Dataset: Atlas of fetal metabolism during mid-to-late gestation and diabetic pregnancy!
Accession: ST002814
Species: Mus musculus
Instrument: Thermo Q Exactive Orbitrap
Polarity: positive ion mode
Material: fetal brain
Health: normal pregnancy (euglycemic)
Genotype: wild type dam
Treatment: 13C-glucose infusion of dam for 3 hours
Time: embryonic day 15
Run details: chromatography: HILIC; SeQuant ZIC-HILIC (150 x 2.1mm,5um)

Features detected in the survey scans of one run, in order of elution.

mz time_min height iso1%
244.0288 9.68 4.9e4 -
768.0296 9.68 4.2e4 60
227.0219 9.68 4.1e4 -
228.0252 9.68 3.9e4 -
245.0322 9.68 3.7e4 -
246.0356 9.68 3.5e4 -
283.0793 9.68 3.5e4 -
265.0488 9.68 3.3e4 -
231.0354 9.68 3.3e4 -
484.2743 9.68 2.9e4 -
249.0455 9.68 2.9e4 -
207.0050 9.68 2.7e4 -
709.6460 9.68 2.3e4 -
289.0378 9.68 2.2e4 -
790.0041 9.68 2.2e4 -
772.0405 9.68 2.2e4 -
266.0525 9.68 2.1e4 -
127.0387 9.68 2.1e4 -
229.0283 9.68 1.8e4 -
143.1062 9.68 1.3e4 -
199.0319 9.68 1.3e4 -
277.1018 9.74 1.0e5 -
710.2184 9.74 5.1e4 -
551.9501 9.74 5.1e4 27
262.1381 9.74 4.6e4 -
744.0797 9.74 4.6e4 -
462.1921 9.74 4.2e4 -
284.0212 9.74 3.4e4 -
145.0967 9.74 3.0e4 -
828.0865 9.74 2.6e4 -
286.0277 9.74 2.6e4 -
285.0242 9.74 2.4e4 -
503.1012 9.74 2.3e4 -
681.3523 9.74 1.7e4 -
567.9285 9.74 1.5e4 -
374.1541 9.74 1.4e4 -
284.1956 9.74 1.3e4 -
212.0579 9.79 1.3e5 -
290.1446 9.79 9.8e4 -
212.0806 9.79 6.1e4 -
265.0551 9.79 5.7e4 -
709.7889 9.79 5.1e4 -
621.6928 9.79 4.6e4 -
386.2303 9.79 4.0e4 -
221.1484 9.79 3.8e4 -
409.0658 9.79 2.9e4 -
649.9288 9.79 2.1e4 -
175.1688 9.79 1.9e4 -
360.1485 9.79 1.4e4 -
175.1377 9.79 1.3e4 -
372.5435 9.79 1.2e4 -
158.0959 9.79 1.1e4 -
170.1282 9.79 9.6e3 -
133.1242 9.84 1.3e5 -
276.1543 9.84 1.1e5 -
304.1602 9.84 8.1e4 23
812.0906 9.84 6.0e4 -
176.1407 9.84 1.9e4 -
288.9776 9.84 1.3e4 -
336.1386 9.89 2.2e5 12
626.2125 9.89 1.5e5 -
516.1836 9.89 1.4e5 23
287.0862 9.89 1.4e5 -
488.1620 9.89 1.3e5 22
350.1541 9.89 1.3e5 17
322.1229 9.89 9.0e4 -
612.1784 9.89 8.1e4 -
424.1542 9.89 6.8e4 -
547.1623 9.89 6.6e4 -
446.1151 9.89 6.2e4 -
88.0388 9.89 5.0e4 -
834.0638 9.89 3.8e4 -
394.1437 9.89 2.8e4 -
76.2734 9.89 2.5e4 -
452.1491 9.89 2.5e4 -
175.1187 9.89 2.3e4 -
565.1254 9.89 2.3e4 -
257.1678 9.89 1.8e4 -
451.1653 9.89 1.7e4 -
645.1278 9.89 1.7e4 -
378.1490 9.89 1.5e4 -
454.1583 9.89 1.4e4 -
647.1419 9.95 1.3e5 26
305.0416 9.95 6.3e4 -
305.1565 9.95 6.0e4 -
186.9996 9.95 4.8e4 -
158.0439 9.95 4.7e4 -
349.0604 9.95 4.5e4 -
305.1112 9.95 4.1e4 -
269.0756 9.95 2.8e4 -
447.0369 9.95 2.5e4 -
241.0806 9.95 2.2e4 -
368.0928 9.95 1.8e4 -
128.0703 9.95 1.4e4 -
468.2417 9.95 1.3e4 -
235.1681 9.95 1.2e4 -
280.2620 9.95 1.1e4 -
290.0970 10.00 1.2e5 -
366.1490 10.00 1.2e5 15
192.0496 10.00 8.9e4 -
404.0236 10.00 8.4e4 -
340.0790 10.00 3.9e4 -
330.0714 10.00 3.0e4 -
204.0263 10.00 2.2e4 -
565.2088 10.00 1.2e4 -
201.1116 10.00 1.2e4 -
160.1327 10.00 9.6e3 -
200.1275 10.00 9.4e3 -
554.1398 10.06 4.5e4 -
383.2157 10.06 4.4e4 -
74.0969 10.06 4.4e4 -
571.5636 10.06 1.5e4 -
198.1229 10.06 1.1e4 -
613.1759 10.11 1.2e5 -
147.1123 10.11 1.2e5 -
238.0369 10.11 1.1e5 -
399.1428 10.11 8.5e4 -
291.0811 10.11 7.7e4 -
917.2467 10.11 4.1e4 -
313.0626 10.11 2.9e4 -
754.1749 10.11 2.1e4 -
146.1647 10.11 2.1e4 -
681.0661 10.11 1.9e4 -
171.0878 10.11 1.4e4 -
218.1378 10.11 1.2e4 -
274.1751 10.11 1.1e4 -
189.1478 10.11 1.0e4 -
118.0720 10.11 1.0e4 -
185.1166 10.11 9.7e3 -
309.1641 10.17 2.0e5 15
669.0760 10.17 1.2e5 51
400.2424 10.17 8.6e4 -
651.1091 10.17 6.0e4 29
919.2313 10.17 5.4e4 74
257.1483 10.17 3.9e4 -
824.2435 10.17 3.9e4 -
484.1144 10.17 2.7e4 -
931.2232 10.17 2.6e4 -
70.5705 10.17 2.6e4 -
320.1076 10.17 2.5e4 -
153.2874 10.17 2.1e4 -
89.1076 10.17 1.7e4 -
284.0518 10.17 1.6e4 -
439.2089 10.17 1.4e4 -
229.1984 10.17 1.3e4 -
354.2832 10.17 1.2e4 -
370.2323 10.17 1.1e4 -
264.1582 10.17 1.1e4 -
99.0554 10.17 9.7e3 -
250.0498 10.22 1.4e5 -
277.1017 10.22 1.2e5 19
590.0865 10.22 6.7e4 -
382.1986 10.22 5.5e4 -
355.0172 10.22 5.2e4 -
537.0966 10.22 5.1e4 -
746.0947 10.22 4.6e4 36
657.1215 10.22 4.5e4 -
612.9895 10.22 3.8e4 -
613.5623 10.22 2.2e4 -
372.0439 10.22 2.2e4 -
556.1356 10.22 2.1e4 -
632.1300 10.22 1.6e4 -
212.0139 10.27 1.1e5 -
188.1149 10.27 6.2e4 -
375.2219 10.27 4.4e4 -
212.1375 10.27 3.8e4 -
203.1829 10.27 2.7e4 -
203.1177 10.27 2.6e4 -
203.0733 10.27 1.9e4 -
749.0771 10.27 1.7e4 -
203.2273 10.27 1.4e4 -
380.0739 10.27 1.2e4 -
104.1187 10.33 1.9e5 -
104.0786 10.33 1.6e5 -
104.1358 10.33 1.2e5 6
273.1466 10.33 9.3e4 -
733.1051 10.33 7.4e4 32
301.1510 10.33 6.6e4 -
612.1244 10.33 6.0e4 -
204.1467 10.33 3.5e4 -
104.1004 10.33 3.0e4 -
285.0681 10.33 2.2e4 -
300.1906 10.33 1.9e4 -
317.1526 10.33 9.5e3 -
104.0952 10.39 2.1e5 5
711.1234 10.39 1.8e5 27
104.1032 10.39 8.6e4 -
249.0706 10.39 6.8e4 -
245.0757 10.39 5.4e4 -
206.1514 10.39 4.6e4 -
104.1023 10.39 4.4e4 -
104.1214 10.39 4.2e4 -
148.0962 10.39 2.1e4 -
270.0570 10.39 1.3e4 -
248.0753 10.44 1.1e5 -
137.9827 10.44 3.8e4 -
397.1007 10.44 1.7e4 -
340.0264 10.44 1.2e4 -
202.9965 10.44 1.1e4 -
142.9380 10.49 9.3e4 -
